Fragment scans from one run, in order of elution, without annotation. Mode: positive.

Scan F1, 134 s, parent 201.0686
          mz       Height
=========================
    138.0560            5
    154.1177            6
    158.9669           14
    165.9654           13
    183.9328           14
    184.9707           27
    201.0719          100

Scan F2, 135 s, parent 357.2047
          mz       Height
=========================
     89.0628           31
    133.0849          100
    189.1246           28
    195.1188           45
    207.1228           27
    239.1459           28
    268.8972           33
    272.8826           38
    346.8661           43
    357.2075           87

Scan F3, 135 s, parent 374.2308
          mz       Height
=========================
    101.0611           35
    189.1136           18
    232.9256           13
    240.9319           11
    316.8690            9
    317.1048           15
    322.8468           11
    331.2056           11
    357.2133          100
    358.2122           17

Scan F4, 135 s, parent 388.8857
          mz       Height
=========================
    222.9917           88
    262.0274           88
    320.8273           82
    320.8768          100
    325.8537           92
    334.8572           82
    342.9075           82
    370.8850           94
    371.1759           94
    387.2332           94

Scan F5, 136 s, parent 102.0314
          mz       Height
=========================
     84.9561           69
     88.0228          100
     98.9958           64

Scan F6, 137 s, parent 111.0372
          mz       Height
=========================
     89.9257           47
     92.9389           38
     94.0634           42
     99.0099          100
     99.8985           14
    100.0304           42
    105.0144           69

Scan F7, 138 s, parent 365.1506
          mz       Height
=========================
    192.0204            2
    196.9113            2
    233.8420            2
    293.1942            2
    314.8750            2
    319.1005            2
    330.8831            2
    359.2504            2
    363.1599            4
    365.1549          100

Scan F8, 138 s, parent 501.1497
          mz       Height
=========================
    194.9119           21
    239.1482           16
    269.9152           16
    437.9585           22
    449.8151           13
    457.2785            8
    481.3454            8
    484.9041           16
    499.6058           10
    501.1504          100

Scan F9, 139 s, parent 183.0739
          mz       Height
=========================
    104.0319            4
    139.0514           11
    140.0574            2
    152.0567            6
    157.0575            2
    159.9659            7
    161.0631           35
    163.0283            6
    174.0708            2
    183.0772          100

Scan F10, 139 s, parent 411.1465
          mz       Height
=========================
    207.0493            7
    233.0698            7
    251.0757            4
    277.0955            9
    321.1190           11
    322.1303            6
    365.1473          100
    366.1509           11
    367.1482            5

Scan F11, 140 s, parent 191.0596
          mz       Height
=========================
     84.9636           93
    102.9660           81
    111.0081           70
    144.0024           19
    161.0619          100
    162.0075           55
    163.0111           55
    164.9547           92
    176.0995           58
    183.0201           52

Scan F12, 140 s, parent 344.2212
          mz       Height
=========================
     89.0592            4
    133.0849           20
    177.1125            6
    327.1998          100
    328.2028           11
    344.2233            9

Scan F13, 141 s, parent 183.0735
          mz       Height
=========================
     88.9328           15
    113.9638           12
    141.9591           40
    145.0136           17
    159.9719           59
    161.0625           85
    162.0104           13
    177.9733           17
    181.0437           23
    183.0753          100

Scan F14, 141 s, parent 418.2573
          mz       Height
=========================
     90.0617            7
    133.0892           12
    163.0918            6
    195.1208            9
    207.1231            9
    370.8655            7
    401.2340          100
    402.2379           23
    403.2365           14
    418.2610           15

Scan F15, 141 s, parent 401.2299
          mz       Height
=========================
    133.0845          100
    188.9236           17
    189.1104           23
    208.1236           17
    221.1325           18
    239.1525           19
    251.1477           25
    382.0493           29
    399.2782           17
    399.3068           18

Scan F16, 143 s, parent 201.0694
          mz       Height
=========================
    178.9747           11
    182.9905            3
    183.9558           12
    194.9763           11
    201.0729          100

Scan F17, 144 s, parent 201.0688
          mz       Height
=========================
     86.9638            6
    118.9663            9
    184.9674           11
    201.0715          100

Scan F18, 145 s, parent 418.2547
          mz       Height
=========================
    132.0746           17
    177.1041           15
    320.9067           17
    330.8539           17
    351.8780           15
    368.8858           18
    380.3538           19
    401.2380          100
    402.2380           55
    414.8689           15

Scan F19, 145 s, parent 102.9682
          mz       Height
=========================
     84.9597          100
     88.0218           99
     97.0289           71

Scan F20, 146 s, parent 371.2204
          mz       Height
=========================
     89.0592           45
    133.0854          100
    134.0893            4
    177.1105           73
    178.1128            5
    221.1367           15
    239.1480            7
    283.1748           14
    327.1991           10

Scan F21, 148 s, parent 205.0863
          mz       Height
=========================
    117.0339            1
    152.0569            3
    161.0649           12
    163.0262            4
    174.0709            1
    181.0367            2
    183.0760           21
    184.0842            2
    189.0423            4
    205.0893          100

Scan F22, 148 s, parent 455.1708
          mz       Height
=========================
    207.0554            5
    233.0686           12
    251.0790            9
    252.0828            4
    277.0959            5
    321.1237            4
    365.1486           12
    409.1716          100
    410.1761           22
    453.2336            6

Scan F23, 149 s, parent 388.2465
          mz       Height
=========================
     89.0590            8
    133.0848           24
    177.1092           14
    371.2274          100
    372.2299           14

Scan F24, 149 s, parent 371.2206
          mz       Height
=========================
     89.0597           19
     90.0710            5
    133.0853           78
    177.1118           32
    178.1192            7
    239.1519           12
    261.8493            5
    311.8759            5
    327.2025           17
    371.2261          100

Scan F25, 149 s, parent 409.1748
          mz       Height
=========================
    109.0270           27
    260.1162           21
    312.8866           24
    349.1857           34
    368.8745           29
    369.8914           32
    379.3619           31
    388.8895           27
    407.1927           40
    409.1769          100

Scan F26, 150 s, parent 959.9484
          mz       Height
=========================
    298.1386           11
    616.1479            8
    657.9593           14
    732.7144           10
    782.6622           10
    802.2922           15
    810.9820            8
    826.1248           11
    902.9907            8
    959.9614          100

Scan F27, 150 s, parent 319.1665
          mz       Height
=========================
    101.0766           27
    163.0466           21
    214.9255           23
    236.8648           29
    255.8704           19
    281.8956           24
    282.9606           15
    290.8874           20
    302.1359           14
    319.1705          100

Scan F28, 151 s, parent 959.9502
          mz       Height
=========================
    129.0501           90
    267.1337           52
    307.9922           56
    358.3712           77
    598.6381           47
    722.7651           57
    848.8629          100
    922.0074           66
    922.9860           47
    958.0264           56

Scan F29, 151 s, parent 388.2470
          mz       Height
=========================
    231.8938           39
    274.8393           37
    292.9105           91
    310.9099           35
    316.8462           38
    326.0748           39
    348.8655           36
    371.2227          100
    373.2333           44
    377.2702           47

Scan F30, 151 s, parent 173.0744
          mz       Height
=========================
     88.0744           10
    115.9638            8
    132.0047            7
    137.9622            8
    150.0090            6
    150.0344            8
    155.1022           11
    163.9586           10
    167.9494           11
    173.0772          100

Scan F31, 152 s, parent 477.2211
          mz       Height
=========================
    274.1321           99
    323.1585           92
    339.1717           79
    354.6753          100
    394.8800           88
    411.9495           90
    432.8179           90
    446.8362           92
    448.8408           96
    453.0945           83

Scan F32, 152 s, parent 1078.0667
          mz       Height
=========================
    154.0533            5
    157.0536           11
    157.0834          100
    158.0437            5
    158.0870           14
    704.6466            5
    990.0375            4
   1060.5555            4

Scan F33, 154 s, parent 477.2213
          mz       Height
=========================
    182.0888           56
    243.1331           60
    259.0853           70
    279.1209           66
    311.1436           62
    369.7948           66
    375.9904           58
    389.1136           62
    391.0512          100
    415.2565           93

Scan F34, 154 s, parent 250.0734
          mz       Height
=========================
     85.0329           17
     98.9746           11
    115.0351           11
    126.0234           11
    143.0003            9
    191.1047           12
    193.0642           19
    237.0243           13
    243.0190           11
    250.0769          100

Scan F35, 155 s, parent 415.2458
          mz       Height
=========================
     89.0594           35
    133.0846          100
    177.1113           60
    178.1128            6
    221.1361           21
    239.1474            7
    265.1626            5
    283.1725            7
    327.2002           11
    371.2257           11

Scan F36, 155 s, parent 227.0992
          mz       Height
=========================
    117.0380            2
    161.0634            5
    181.0365            3
    183.0765            9
    189.0433            4
    196.0824            2
    205.0894           29
    207.0509            3
    225.0638            2
    227.1028          100

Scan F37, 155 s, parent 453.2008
          mz       Height
=========================
    262.8871           45
    285.9156           55
    305.1131           37
    332.0108           51
    340.9084           76
    416.0014           67
    421.9541           38
    422.0988           49
    428.8340           60
    451.2221          100

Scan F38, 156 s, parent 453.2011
          mz       Height
=========================
    157.1172           15
    222.8863           13
    319.2262           18
    337.8204           12
    375.8716           11
    393.2168           15
    412.3251           12
    434.8757           12
    447.4250           12
    451.2160          100

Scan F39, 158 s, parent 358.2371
          mz       Height
=========================
     89.0593            6
    103.0714            6
    147.0982           20
    177.1102           13
    207.1004            5
    232.9595            6
    297.1909            6
    338.9056            6
    341.2182          100
    342.2247            7

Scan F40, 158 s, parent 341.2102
          mz       Height
=========================
    103.0753          100
    147.1022           35
    207.9947           30
    229.0667           21
    229.1096           25
    261.1351           22
    304.8941           23
    319.3849           22
    326.9095           26
    341.2109           52

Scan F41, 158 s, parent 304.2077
          mz       Height
=========================
    111.1197           17
    181.0464           20
    196.0651           17
    211.0200           13
    215.1290           71
    219.0803           16
    231.0555           26
    276.1592           15
    281.9181           14
    304.2111          100

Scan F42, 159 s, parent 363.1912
          mz       Height
=========================
    131.0836           63
    216.1267           95
    273.9396           73
    289.8416           65
    296.3501           58
    314.2157           64
    338.9086           56
    339.8969           92
    343.1122          100
    345.2052           64

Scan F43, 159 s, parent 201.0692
          mz       Height
=========================
    124.1159           12
    159.9502           10
    159.9688           22
    175.0815            5
    184.9679           12
    185.0018            9
    191.9366            8
    201.0728          100

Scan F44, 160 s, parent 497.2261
          mz       Height
=========================
    191.9923           35
    299.0623           36
    377.4597           42
    380.8235           38
    386.4757           47
    397.8976           37
    432.9290           43
    438.3546           37
    495.2407          100
    495.2773           62

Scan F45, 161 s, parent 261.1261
          mz       Height
=========================
    186.0539           12
    198.1840           11
    222.1562           13
    259.1078           10
    261.1289          100

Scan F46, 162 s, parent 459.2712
          mz       Height
=========================
     89.0594           56
    133.0852          100
    134.0894            8
    177.1117           73
    221.1340           16
    239.1470           13
    265.1610            9
    283.1737            9
    371.2244           13
    415.2569            9

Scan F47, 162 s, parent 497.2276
          mz       Height
=========================
    172.0917           26
    230.0741           22
    281.0593           27
    287.8745           23
    298.0460           28
    320.9217           24
    341.8501           29
    366.9588           21
    390.7973           22
    495.2394          100

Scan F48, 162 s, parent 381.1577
          mz       Height
=========================
    139.0489          100
    191.0703           25
    244.8975           22
    265.1098           21
    296.8368           34
    319.2046           26
    320.1061           23
    331.1154           23
    337.1757           22
    363.1538           70

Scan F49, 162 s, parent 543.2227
          mz       Height
=========================
    165.0722           16
    251.0827           33
    287.0161           30
    409.1823           14
    413.9422           20
    420.3444           18
    497.2262          100
    498.2348           26
    499.2337           18
    507.4830           40

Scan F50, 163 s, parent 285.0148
          mz       Height
=========================
     92.0472            4
     94.0686            4
    108.0427            8
    130.0175            6
    150.1453            5
    156.0109          100
    157.0111            4
    240.9941            4
    267.1308            5

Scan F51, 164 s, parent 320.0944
          mz       Height
=========================
     98.9748           37
    179.0737           40
    228.1351           43
    245.0140           38
    249.1110          100
    262.8871           46
    269.0069           45
    272.9981           40
    276.0601           44
    292.9394           40

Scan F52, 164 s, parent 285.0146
          mz       Height
=========================
     84.9614            5
     92.0501            6
     94.0556            5
    108.0439           16
    156.0099          100
    157.0107            7
    217.1266            6
    232.0638            6
    271.0063            5
    285.0180           98

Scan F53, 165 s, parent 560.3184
          mz       Height
=========================
    111.0438           11
    119.0969           12
    155.0648           18
    175.0974           15
    240.0667           14
    307.1992           13
    430.8983           11
    543.3049          100
    544.3002           26
    545.3187           17

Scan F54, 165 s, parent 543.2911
          mz       Height
=========================
    133.0843           51
    217.1073           55
    460.4851           64
    498.4925           59
    498.9627           49
    499.2603           54
    499.4161           52
    507.4787           74
    527.3130           63
    541.2793          100

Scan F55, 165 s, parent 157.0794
          mz       Height
=========================
     97.0644           27
    115.9654           46
    124.9743           27
    138.9850           25
    142.9684           17
    157.0827          100

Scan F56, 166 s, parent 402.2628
          mz       Height
=========================
    103.0723           19
    133.0855           12
    157.0452           20
    177.1117           21
    192.1333           22
    344.8640           19
    359.9380           13
    360.8638           20
    385.2415          100
    386.2420           11

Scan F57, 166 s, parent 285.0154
          mz       Height
=========================
    111.0845           29
    120.0472           35
    129.0524           33
    130.0179           12
    156.0100          100
    238.9513           28
    267.1494           17

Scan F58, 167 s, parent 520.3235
          mz       Height
=========================
     89.0579            4
    133.0847           19
    177.1095           13
    283.1740            3
    415.2533            4
    503.3051           80
    504.3076           17
    505.3150            5
    520.3302          100

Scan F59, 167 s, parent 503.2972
          mz       Height
=========================
     89.0602           13
    133.0849           43
    175.0961            5
    177.1112           32
    178.1116            4
    221.1358           14
    327.2007           12
    353.2210            6
    459.2789            7
    503.3044          100

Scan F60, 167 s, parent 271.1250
          mz       Height
=========================
    163.0258           27
    183.0736           28
    201.0317           27
    207.0500           34
    227.1058           77
    233.0690           39
    239.9167           33
    249.1161          100
    250.1269           33
    252.9620           39

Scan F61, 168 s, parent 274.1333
          mz       Height
=========================
    122.0447           44
    125.0931           66
    153.0153           50
    175.0523           66
    185.1247           65
    234.9473          100
    250.9281           48
    252.9576           84
    253.9156           89
    257.0327           67

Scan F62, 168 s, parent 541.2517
          mz       Height
=========================
    199.0659           22
    389.1173           16
    476.2018           23
    479.1953           18
    490.6971           19
    498.5721           18
    507.5074           26
    519.4957           17
    523.6005           17
    539.2663          100

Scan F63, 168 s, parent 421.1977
          mz       Height
=========================
     99.9869           10
    145.0839           12
    339.9137           24
    341.3875           16
    347.1622           11
    350.3191           13
    363.9331           12
    392.8602           12
    403.8912           12
    421.2022          100

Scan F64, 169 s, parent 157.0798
          mz       Height
=========================
     85.0665           14
    124.9751           10
    129.0737           17
    146.9743            8
    157.0831          100

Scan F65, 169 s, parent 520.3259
          mz       Height
=========================
    159.1130           22
    408.8311           32
    498.4878          100
    503.3120           59
    504.2996           32
    505.3117           34
    507.4970           42
    507.9896           29
    516.4838           23
    520.3267           69

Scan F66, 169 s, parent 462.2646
          mz       Height
=========================
    147.0474           35
    191.0735           53
    312.3155           22
    357.0655           22
    370.9351           31
    374.8222           30
    396.8831           26
    401.8842           25
    409.2272          100
    410.8402           27

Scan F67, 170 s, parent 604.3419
          mz       Height
=========================
    111.0454           16
    247.0914           16
    460.1553           20
    470.1407           18
    494.4689           19
    496.9912           16
    587.3290          100
    587.4347           17
    588.3348           34
    588.7535           16

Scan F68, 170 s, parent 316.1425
          mz       Height
=========================
    171.0737           22
    175.0609           21
    187.0714           19
    252.0326           16
    260.9244           17
    281.0945           17
    302.0932           17
    309.0991           17
    314.0858           20
    316.1461          100

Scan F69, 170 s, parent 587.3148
          mz       Height
=========================
    151.0998           83
    195.1246           97
    429.7659           60
    458.8520           66
    459.3279           79
    480.7880           73
    494.7822           68
    501.5121           55
    502.2897          100
    552.7709           71

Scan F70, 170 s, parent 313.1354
          mz       Height
=========================
    181.0619           18
    203.0730           22
    213.8793           21
    268.8917           20
    274.0642           20
    291.9385           32
    293.1209           19
    294.9213           30
    297.1067           22
    313.1387          100

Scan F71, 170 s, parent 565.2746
          mz       Height
=========================
     89.0589           17
    133.0847           21
    175.0922            9
    283.1710            9
    419.8400            8
    511.8038            8
    525.2339            8
    547.3402          100
    548.3350           33
    565.2802           31

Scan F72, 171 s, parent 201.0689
          mz       Height
=========================
    127.0608            9
    145.0180            7
    158.9676            6
    201.0708          100

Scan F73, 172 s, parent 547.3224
          mz       Height
=========================
     89.0589           35
    133.0857          100
    177.1122           66
    221.1344           23
    265.1612           10
    283.1724           10
    327.2008           16
    415.2536            8
    459.2808           10
    503.3045           22

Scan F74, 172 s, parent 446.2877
          mz       Height
=========================
     89.0597           10
    103.0733           10
    133.0863           10
    147.1022            8
    177.1137            8
    178.1147            4
    385.2468            5
    429.2701           67
    430.2722           19
    446.2940          100

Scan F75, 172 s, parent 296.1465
          mz       Height
=========================
    163.0280            3
    217.0371            4
    219.0846            5
    240.1167            4
    248.9338            3
    250.8761            3
    281.7853            3
    290.9649            4
    294.1561            5
    296.1502          100

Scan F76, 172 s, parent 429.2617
          mz       Height
=========================
     89.0575           17
     89.1211           18
    103.0754           86
    133.0837           44
    147.1001           74
    177.1108          100
    191.1265           34
    209.1413           20
    352.4135           27
    385.2415           30

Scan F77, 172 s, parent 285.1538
          mz       Height
=========================
    133.0832           96
    134.0881           67
    159.0009           52
    196.1226          100
    199.9032           65
    219.0222           69
    219.1155           60
    240.1529           48
    261.0305           84
    268.8916           62

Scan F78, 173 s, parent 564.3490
          mz       Height
=========================
    133.0859           73
    134.0873           13
    165.0179           14
    177.1126           25
    237.1297           14
    309.1897           17
    321.8435           16
    469.3292           14
    547.3315          100
    548.3338           31

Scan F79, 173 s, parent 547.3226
          mz       Height
=========================
     89.0596           79
    133.0682           18
    133.0865           60
    221.1430           20
    227.9246           16
    283.1817           30
    353.2099           22
    450.7213           21
    461.2983           16
    547.3292          100

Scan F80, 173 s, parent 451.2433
          mz       Height
=========================
    147.0465           11
    151.0367            8
    206.1446            5
    285.8699            9
    313.1082            6
    346.9718            5
    353.3921            5
    378.8802            5
    440.8514            5
    451.2464          100

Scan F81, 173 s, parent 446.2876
          mz       Height
=========================
    242.9256           26
    263.8879           36
    385.8005           27
    396.9934           26
    407.4282           25
    418.0954           28
    429.2801           50
    437.2346           33
    444.1736           85
    446.2928          100

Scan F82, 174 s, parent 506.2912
          mz       Height
=========================
    145.0687           44
    147.0514           30
    189.0946           36
    191.0785           36
    453.2538          100
    454.2496           42
    487.3196           23
    490.1980           26
    498.4977           38
    506.2984           35

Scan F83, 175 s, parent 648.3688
          mz       Height
=========================
    125.0576           12
    133.0850           21
    208.1080           12
    243.1213           15
    305.1567           17
    391.0298           12
    504.6151           17
    578.2294           12
    631.3546          100
    633.3616           19

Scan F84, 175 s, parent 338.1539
          mz       Height
=========================
     89.0609           55
    109.0646           55
    129.0505           88
    258.8839           55
    296.0881           72
    308.9334          100
    311.9679           68
    314.1451           72
    318.3904           66
    336.6502           80

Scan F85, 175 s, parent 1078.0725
          mz       Height
=========================
    157.0462           20
    157.0804          100
    158.0836           14
    159.0514            4
    375.9056            5
    766.0991            6
    859.1677            4
    904.1197            5
    944.0504            4

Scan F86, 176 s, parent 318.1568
          mz       Height
=========================
    133.0879           58
    181.0507          100
    190.8797           42
    219.0262           53
    219.1072           49
    242.8938           51
    276.9994           46
    294.1462           49
    295.1273           49
    316.6558           89

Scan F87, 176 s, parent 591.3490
          mz       Height
=========================
     89.0601           21
    133.0848          100
    177.1123           87
    178.1128           15
    221.1420           24
    265.1633           22
    283.1738           23
    283.1937           18
    309.1920           24
    397.2349           13

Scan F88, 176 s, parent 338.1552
          mz       Height
=========================
    177.0750          100
    217.0068           90
    253.1262           45
    264.8767           55
    300.9158           47
    303.1179           78
    303.1484           66
    318.9185           69
    319.1629           81
    333.0454           98

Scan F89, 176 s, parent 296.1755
          mz       Height
=========================
     80.0544           37
     89.0592           66
    133.0852          100
    155.0979           39
    177.1128           42
    221.1461           25
    253.0851           25
    276.9314           16
    283.1673           16
    286.9568           16

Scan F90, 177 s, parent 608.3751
          mz       Height
=========================
    133.0856           20
    177.1097            7
    283.1718            5
    436.1812            3
    443.8474            3
    547.3715            4
    573.3491            3
    591.3636           32
    592.3580           12
    608.3823          100

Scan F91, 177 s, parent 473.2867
          mz       Height
=========================
     89.0611           17
    103.0749           82
    133.0850           71
    147.1009          100
    148.1019           18
    175.0934           14
    177.1121           52
    178.1132           13
    191.1281           15
    221.1380           22

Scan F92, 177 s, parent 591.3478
          mz       Height
=========================
     89.0601           21
    133.0799           44
    134.0938           23
    221.1328           25
    265.1868           20
    427.8333           20
    428.8437           22
    520.6175           21
    564.0410           21
    591.3483          100

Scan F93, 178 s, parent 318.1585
          mz       Height
=========================
    173.0537           59
    222.0473           52
    224.8892           58
    229.1380           47
    257.0015           51
    260.9111           54
    290.8977           41
    295.9553           75
    306.8969           43
    316.1614          100

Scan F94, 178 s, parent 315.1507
          mz       Height
=========================
    151.0279           33
    193.0681           36
    207.1523           34
    255.0227           38
    278.0950           36
    290.0923           36
    293.1389           61
    295.1151           28
    296.9197           30
    315.1489          100

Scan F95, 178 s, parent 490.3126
          mz       Height
=========================
    103.0766           11
    133.0882           16
    161.1194            8
    177.1088           23
    253.1809            8
    410.8500            8
    456.7969            8
    473.2966           76
    474.3146            8
    490.3175          100

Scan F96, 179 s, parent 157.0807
          mz       Height
=========================
    115.9635            9
    124.9677            2
    133.9778           13
    139.0361            9
    157.0819          100

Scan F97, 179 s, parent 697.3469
          mz       Height
=========================
    381.3463           71
    439.3436           61
    499.8114           81
    541.7474           68
    545.5607           83
    574.8046          100
    605.5161           70
    607.8019           90
    677.6823           66
    695.4161           85

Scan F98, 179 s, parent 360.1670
          mz       Height
=========================
    215.1768            5
    246.0704            4
    264.1032            5
    291.3434            6
    294.0241            4
    324.3883            5
    331.2090            5
    347.8578            5
    357.6805            5
    360.1722          100

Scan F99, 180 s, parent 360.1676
          mz       Height
=========================
    189.0433           50
    190.0458           61
    207.0507           54
    223.0636           60
    262.9175           57
    329.8918          100
    331.9874           62
    335.8579           92
    349.9078           52
    350.1823           58

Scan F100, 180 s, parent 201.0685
          mz       Height
=========================
    153.9560           37
    176.9697          100
    182.9765           94

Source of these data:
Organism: Homo sapiens
Acquired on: maXis
Sample: clinical group: healthy; extract: ethanol-water 1:1; material: facial skin swab; method: C18 reverse phase, ESI positive, maXis
Title: Shiseido skin samples
